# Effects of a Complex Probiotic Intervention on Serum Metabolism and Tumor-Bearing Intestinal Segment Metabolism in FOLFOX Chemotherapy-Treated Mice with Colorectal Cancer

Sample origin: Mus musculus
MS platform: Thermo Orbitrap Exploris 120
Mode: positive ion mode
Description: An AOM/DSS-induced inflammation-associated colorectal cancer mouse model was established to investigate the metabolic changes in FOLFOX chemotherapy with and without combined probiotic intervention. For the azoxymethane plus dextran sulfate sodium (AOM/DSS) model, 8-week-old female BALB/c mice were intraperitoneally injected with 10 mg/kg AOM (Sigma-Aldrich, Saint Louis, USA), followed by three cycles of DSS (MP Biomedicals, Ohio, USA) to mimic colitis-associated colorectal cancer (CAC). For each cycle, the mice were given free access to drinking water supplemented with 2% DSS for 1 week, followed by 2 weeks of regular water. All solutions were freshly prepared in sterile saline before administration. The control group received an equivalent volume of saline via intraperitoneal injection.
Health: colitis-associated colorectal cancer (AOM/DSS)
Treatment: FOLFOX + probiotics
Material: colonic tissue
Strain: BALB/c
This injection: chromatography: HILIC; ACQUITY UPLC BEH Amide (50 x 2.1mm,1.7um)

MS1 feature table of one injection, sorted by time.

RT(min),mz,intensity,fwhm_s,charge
3.03,912.700,1.4e6,3,1
3.03,834.689,1.3e6,3,1
3.03,715.748,1.3e6,3,-
3.03,813.725,1.1e6,3,-
3.03,514.833,1.1e6,3,-
3.03,745.768,1.0e6,3,-
3.03,220.901,9.2e5,5,-
3.03,982.650,9.1e5,3,-
3.03,736.713,8.8e5,3,-
3.03,122.924,8.8e5,5,-
3.03,687.725,7.6e5,3,-
3.03,80.534,7.6e5,3,-
3.03,320.876,7.4e5,4,-
3.03,612.810,6.4e5,4,-
3.03,1031.639,6.2e5,3,-
3.03,1064.625,6.0e5,3,-
3.03,416.855,5.9e5,3,-
3.03,833.694,5.6e5,3,-
3.03,915.679,5.5e5,3,-
3.03,74.085,5.5e5,3,-
3.03,735.715,5.4e5,3,-
3.03,748.764,4.6e5,3,-
3.03,710.790,4.6e5,5,-
3.03,84.971,4.6e5,3,-
3.03,514.872,4.3e5,3,-
3.03,362.904,3.9e5,3,-
3.03,650.786,3.6e5,3,-
3.03,516.832,3.5e5,4,-
3.03,931.670,3.4e5,3,-
3.03,534.825,3.3e5,4,-
3.03,612.850,3.3e5,3,-
3.03,574.881,3.3e5,5,-
3.03,334.865,3.2e5,4,-
3.03,83.224,3.0e5,4,-
3.03,308.850,3.0e5,3,-
3.03,473.783,2.7e5,5,-
3.03,476.782,2.7e5,5,-
3.04,192.906,2.9e6,5,-
3.04,866.697,2.6e6,3,-
3.04,388.860,1.4e6,5,-
3.04,376.825,1.3e6,5,-
3.04,785.702,1.2e6,3,1
3.04,883.678,1.2e6,3,1
3.04,474.803,1.1e6,5,-
3.04,804.672,1.0e6,4,-
3.04,610.851,1.0e6,3,-
3.04,624.750,1.0e6,5,-
3.04,934.655,9.8e5,3,-
3.04,737.709,9.3e5,3,-
3.04,432.851,8.2e5,4,-
3.04,817.700,7.3e5,3,-
3.04,932.667,6.9e5,3,-
3.04,534.805,6.7e5,5,-
3.04,572.783,5.8e5,3,-
3.04,722.727,5.8e5,4,-
3.04,965.658,5.8e5,3,-
3.04,669.736,5.6e5,4,-
3.04,294.879,5.5e5,5,-
3.04,610.719,5.4e5,5,-
3.04,390.858,5.4e5,5,-
3.04,688.719,4.9e5,3,-
3.04,686.727,4.8e5,3,-
3.04,854.657,4.5e5,3,-
3.04,787.198,4.3e5,3,-
3.04,904.641,4.2e5,3,-
3.04,588.860,3.9e5,5,-
3.04,334.919,3.8e5,5,-
3.04,136.981,2.6e5,5,-
3.05,630.781,2.6e6,5,-
3.05,532.805,1.6e6,5,-
3.05,334.872,1.2e6,5,-
3.05,632.784,1.2e6,5,-
3.05,378.842,1.1e6,3,-
3.05,608.718,1.1e6,5,-
3.05,806.653,1.1e6,4,-
3.05,526.772,9.6e5,5,-
3.05,728.761,9.0e5,5,-
3.05,280.865,8.0e5,3,-
3.05,380.839,7.7e5,3,-
3.05,706.695,7.6e5,4,-
3.05,886.653,5.8e5,3,-
3.05,837.672,5.2e5,3,-
3.05,572.760,4.9e5,4,-
3.05,184.885,4.1e5,4,-
3.05,936.634,3.1e5,3,-
3.05,574.741,2.6e5,3,-
3.05,136.898,2.6e5,5,-
3.06,472.785,2.8e6,6,-
3.06,428.796,2.7e6,6,-
3.06,180.871,2.2e6,8,-
3.06,274.852,1.6e6,7,-
3.06,632.762,1.4e6,3,-
3.06,474.784,1.3e6,5,-
3.06,430.795,1.2e6,5,-
3.06,670.719,1.1e6,2,-
3.06,182.888,8.0e5,4,-
3.06,510.741,6.8e5,6,-
3.06,528.774,5.0e5,5,-
3.06,338.076,4.7e5,3,-
3.06,376.807,4.7e5,4,-
3.06,224.821,4.6e5,4,-
3.06,334.814,3.7e5,3,-
3.06,512.740,3.7e5,5,-
3.06,336.852,3.2e5,7,-
3.06,328.126,3.1e5,3,-
3.07,412.764,2.8e6,5,-
3.07,86.909,2.5e6,5,-
3.07,374.809,1.2e6,7,-
3.07,474.764,1.2e6,5,-
3.07,414.762,1.1e6,5,-
3.07,634.741,7.6e5,3,-
3.07,672.697,7.2e5,3,-
3.07,222.823,6.6e5,4,-
3.07,534.784,6.5e5,3,-
3.07,476.763,5.5e5,4,-
3.07,572.739,5.4e5,3,-
3.07,276.850,5.3e5,7,-
3.07,138.919,4.5e5,7,-
3.07,574.718,4.0e5,4,-
3.07,246.156,3.5e5,5,-
3.07,203.982,3.3e5,7,-
3.08,232.842,3.3e6,6,-
3.08,636.718,6.0e5,4,-
3.08,674.674,5.0e5,4,-
3.08,378.786,5.0e5,5,-
3.08,536.764,4.7e5,4,-
3.08,338.832,3.4e5,5,-
3.08,179.982,3.3e5,3,-
3.08,350.896,2.8e5,5,-
3.08,550.676,2.6e5,4,-
3.10,316.785,3.1e6,5,-
3.10,370.754,2.6e6,5,-
3.10,414.743,1.6e6,5,-
3.10,376.788,1.3e6,6,-
3.10,260.171,1.2e6,4,1
3.10,276.831,9.9e5,6,-
3.10,129.113,9.2e5,12,-
3.10,234.840,9.0e5,6,-
3.10,452.699,5.3e5,5,-
3.10,278.829,3.0e5,5,-
3.11,638.699,1.8e6,5,1
3.11,476.744,1.6e6,5,-
3.11,372.752,1.1e6,5,-
3.11,576.699,9.9e5,5,1
3.11,676.653,9.7e5,4,1
3.11,174.123,9.6e5,4,-
3.11,162.112,9.4e5,3,-
3.11,514.699,8.1e5,5,-
3.11,478.742,7.1e5,5,-
3.11,416.742,7.0e5,5,-
3.11,776.611,5.2e5,4,1
3.11,318.783,4.3e5,5,-
3.11,538.743,4.3e5,5,-
3.11,876.569,4.2e5,4,1
3.11,227.031,3.6e5,3,-
3.11,454.698,3.1e5,5,-
3.11,614.653,3.0e5,3,-
3.12,306.048,8.6e5,3,-
3.12,176.128,5.9e5,3,-
3.12,738.655,5.0e5,4,1
3.12,415.738,4.8e5,8,-
3.12,344.004,4.7e5,2,-
3.12,516.698,4.6e5,5,-
3.12,838.613,4.2e5,4,1
3.12,85.028,3.6e5,3,-
3.12,477.739,2.6e5,9,-
3.13,83.060,1.4e6,4,-
3.13,151.144,4.2e5,3,-
3.13,333.793,4.0e5,11,-
3.14,159.194,1.4e6,3,-
3.14,122.082,1.1e6,3,-
3.14,114.031,6.2e5,3,-
3.15,167.244,2.9e6,3,-
3.15,83.120,1.3e6,4,-
3.15,170.254,6.4e5,3,-
3.15,344.085,3.5e5,3,-
3.16,146.081,1.3e6,5,1
3.16,177.087,5.1e5,3,-
3.16,282.903,2.8e5,3,-
3.17,332.031,3.0e5,6,-
3.19,196.097,1.2e6,3,-
3.19,127.098,6.2e5,12,-
3.19,302.218,3.3e5,4,-
3.19,186.112,3.0e5,4,-
3.20,173.103,3.0e6,8,1
3.20,283.062,2.0e6,3,-
3.20,70.065,1.9e6,10,1
3.20,184.090,1.8e6,3,1
3.20,112.087,1.7e6,14,1
3.20,90.055,1.5e6,3,-
3.20,75.055,1.1e6,12,-
3.20,201.117,1.0e6,3,1
3.20,378.081,9.3e5,3,-
3.20,285.119,6.0e5,3,-
3.20,229.154,5.6e5,9,1
3.20,131.118,5.4e5,9,-
3.20,228.080,5.3e5,3,-
3.20,168.077,5.1e5,6,-
3.20,226.154,3.4e5,3,-
3.20,117.102,2.8e5,9,-
